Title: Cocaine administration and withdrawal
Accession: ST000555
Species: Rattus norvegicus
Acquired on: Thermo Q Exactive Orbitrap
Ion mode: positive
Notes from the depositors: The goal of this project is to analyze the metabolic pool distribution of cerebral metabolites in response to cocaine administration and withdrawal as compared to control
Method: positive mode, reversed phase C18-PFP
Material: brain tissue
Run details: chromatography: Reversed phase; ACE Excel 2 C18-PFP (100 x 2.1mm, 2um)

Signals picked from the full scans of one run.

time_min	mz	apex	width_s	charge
1.50	804.5	1.4e5	1	-
1.51	536.8	2.7e6	2	1
1.51	135.1	3.0e7	2	1
1.51	402.8	1.5e6	1	1
1.51	399.8	6.7e5	2	1
1.52	265.8	1.1e6	2	1
1.52	262.2	2.2e5	2	-
1.53	132.2	3.4e7	2	1
1.53	262.8	1.3e6	2	1
1.53	86.3	1.3e5	2	-
1.57	159.2	7.0e5	1	1
1.57	252.9	1.6e5	1	1
1.58	310.2	5.0e5	6	1
1.58	126.1	3.5e5	2	1
1.60	294.1	4.0e6	2	1
1.61	180.2	5.0e5	2	-
1.62	288.1	2.9e5	2	1
1.63	371.1	4.2e5	2	1
1.63	285.0	3.0e5	2	1
1.66	183.1	2.8e5	2	-
1.68	198.1	3.2e5	2	-
1.68	285.0	1.7e5	2	-
1.73	243.3	1.7e5	2	1
1.74	209.1	4.5e6	2	1
1.74	298.0	1.6e5	2	1
1.76	249.1	1.9e5	2	-
1.77	96.1	2.4e5	8	-
1.83	251.2	1.2e5	2	1
1.84	413.9	1.8e5	2	1
1.84	239.1	1.4e5	2	1
1.85	360.1	2.6e5	2	1
1.86	347.0	6.3e5	2	1
1.86	174.2	2.2e7	2	1
1.86	346.3	2.5e5	2	-
1.86	151.2	2.1e5	2	-
1.87	247.2	2.4e5	2	1
1.87	172.3	1.5e5	2	-
1.88	338.9	1.5e5	1	1
1.88	166.1	2.0e7	2	1
1.88	330.8	6.2e5	3	1
1.89	198.1	3.6e6	2	1
1.89	441.7	2.8e5	2	1
1.90	277.1	2.0e5	2	1
1.93	328.1	1.5e6	2	1
1.93	360.1	2.6e5	2	1
1.94	429.3	1.3e5	3	1
1.94	428.7	5.5e5	2	-
1.96	537.0	1.4e5	2	-
1.97	520.0	8.8e5	2	1
1.98	269.1	9.0e5	2	1
1.98	196.1	4.7e5	2	1
1.98	212.1	1.4e5	2	-
2.00	133.1	1.9e5	2	-
2.00	150.1	1.9e5	2	-
2.02	594.1	2.6e5	2	1
2.02	220.1	4.3e6	2	1
2.02	438.7	2.8e5	2	1
2.02	460.9	1.6e5	2	1
2.04	384.2	2.0e5	2	1
2.05	357.4	2.0e5	3	-
2.05	358.0	2.3e6	2	1
2.05	374.9	1.1e6	2	1
2.05	714.9	8.8e5	3	1
2.06	316.3	1.5e5	2	1
2.07	342.0	1.3e5	2	1
2.08	189.2	1.8e5	2	1
2.08	229.0	1.6e5	2	1
2.08	212.1	1.4e5	2	-
2.09	418.1	1.8e5	3	-
2.09	419.1	1.3e5	2	1
2.12	238.2	1.7e5	2	-
2.14	357.9	3.0e5	2	1
2.14	403.2	1.3e5	2	1
2.15	162.1	3.6e5	2	-
2.15	186.1	1.4e5	19	-
2.16	227.2	2.1e5	6	1
2.16	316.2	1.3e5	3	1
2.17	96.0	2.8e5	5	-
2.18	416.1	1.2e5	2	1
2.19	367.1	9.0e5	2	1
2.20	418.3	1.5e5	2	-
2.21	210.2	1.6e7	1	1
2.21	209.3	2.1e6	3	-
2.21	419.0	6.2e5	1	1
2.21	405.0	2.8e5	1	1
2.22	196.1	5.8e5	2	1
2.22	413.9	4.2e5	1	1
2.22	399.8	2.5e5	1	-
2.22	413.1	1.3e5	2	-
2.23	205.1	3.5e7	2	1
2.23	408.9	2.5e6	2	1
2.23	188.2	2.0e5	2	1
2.23	288.3	1.7e5	2	1
2.24	256.1	3.2e5	2	1
2.26	457.4	1.2e5	2	1
2.29	316.3	1.7e5	2	1
2.31	459.6	4.9e5	3	-
2.31	612.4	3.0e5	2	1
2.31	367.9	2.3e5	2	-
2.31	481.9	4.7e5	2	-
2.31	361.7	1.4e5	2	-
2.36	130.2	2.6e6	2	1
2.41	146.2	1.4e5	2	-
2.43	395.6	2.5e5	3	-
2.44	526.9	2.9e5	3	1
2.44	95.9	2.1e5	5	-
2.45	375.1	1.8e5	2	1
2.45	413.1	1.2e5	2	1
2.46	300.1	3.9e5	2	1
2.46	114.2	3.5e5	2	1
2.47	596.5	2.7e5	2	1
2.48	261.2	1.8e5	2	-
2.48	596.0	1.2e5	2	-
2.49	227.2	4.0e5	18	-
2.49	354.1	2.3e5	2	1
2.52	480.9	3.1e5	3	-
2.54	198.1	2.5e5	2	-
2.54	195.9	1.4e5	19	-
2.54	95.6	1.3e5	4	-
2.54	197.1	8.1e5	2	-
2.54	536.3	5.0e5	3	-
2.54	402.6	2.9e5	2	-
2.55	416.1	1.2e6	3	1
2.55	442.5	2.6e5	3	-
2.55	736.5	2.6e5	2	1
2.56	552.7	8.2e5	3	-
2.56	186.0	2.7e6	2	-
2.56	170.2	2.2e6	2	1
2.56	187.0	7.2e5	2	1
2.56	335.8	3.9e5	2	-
2.56	360.0	2.6e5	2	-
2.56	593.0	1.7e5	5	-
2.56	433.2	1.5e5	2	1
2.57	169.2	8.0e6	2	-
2.57	168.2	1.9e6	2	-
2.57	336.7	1.5e6	2	1
2.57	359.0	4.9e5	2	-
2.57	358.1	2.8e5	2	-
2.57	447.9	1.9e5	3	1
2.57	191.2	1.9e5	2	-
2.57	593.6	1.7e5	2	-
2.57	447.0	1.6e5	2	-
2.57	335.3	1.3e5	3	-
2.58	352.8	4.6e5	2	1
2.58	531.6	1.9e5	4	1
2.58	351.6	1.3e5	3	-
2.58	167.2	1.2e5	2	-
2.59	261.2	5.4e5	2	1
2.59	444.6	2.0e5	3	-
2.59	185.1	6.3e6	2	-
2.59	368.8	2.9e6	2	1
2.59	201.9	1.0e6	2	1
2.59	368.1	6.7e5	2	-
2.59	385.5	3.8e5	2	1
2.59	390.9	2.4e5	2	1
2.60	605.9	1.5e5	2	1
2.60	592.2	1.5e5	3	-
2.60	207.2	1.4e5	3	-
2.61	201.3	2.9e5	3	-
2.61	524.0	3.9e5	3	-
2.62	401.8	3.1e5	3	-
2.63	567.0	4.4e5	3	-
2.63	415.7	2.9e6	2	1
2.63	830.9	2.4e5	2	1
2.63	755.4	1.6e5	3	-
2.64	357.0	2.0e6	2	1
2.64	414.0	4.3e5	2	-
2.65	235.2	5.0e5	2	1
2.65	344.2	4.8e5	2	1
2.67	375.1	1.2e5	2	1
2.69	488.8	5.5e5	2	-
2.69	190.1	4.1e5	4	1
2.69	651.0	2.6e5	2	1
2.70	429.8	5.1e5	2	-
2.71	302.2	2.0e5	2	1
2.71	251.1	1.6e5	2	1
2.71	267.9	1.3e5	2	1
2.72	449.8	2.3e5	1	-
2.73	364.0	1.2e6	2	1
2.73	200.1	4.4e7	2	1
2.73	202.1	1.3e7	2	1
2.73	362.0	3.3e6	2	1
2.73	398.7	9.7e5	2	1
2.73	400.7	9.3e5	2	1
2.73	398.1	2.9e5	2	-
2.74	875.4	3.4e5	3	-
2.74	699.0	1.6e5	4	-
2.75	559.5	1.2e5	2	1
2.75	716.3	1.4e5	2	1
2.76	656.6	1.9e6	2	-
2.76	525.5	6.9e5	2	-
2.76	874.7	3.5e5	3	-
2.76	669.8	1.7e5	3	1
2.77	502.9	3.5e5	2	-
2.77	495.7	6.9e5	2	-
2.78	660.4	3.3e5	3	-
2.78	643.2	1.9e5	2	-
2.78	245.1	2.4e5	2	1
2.79	539.2	5.1e5	2	1
2.79	180.2	1.4e5	4	-
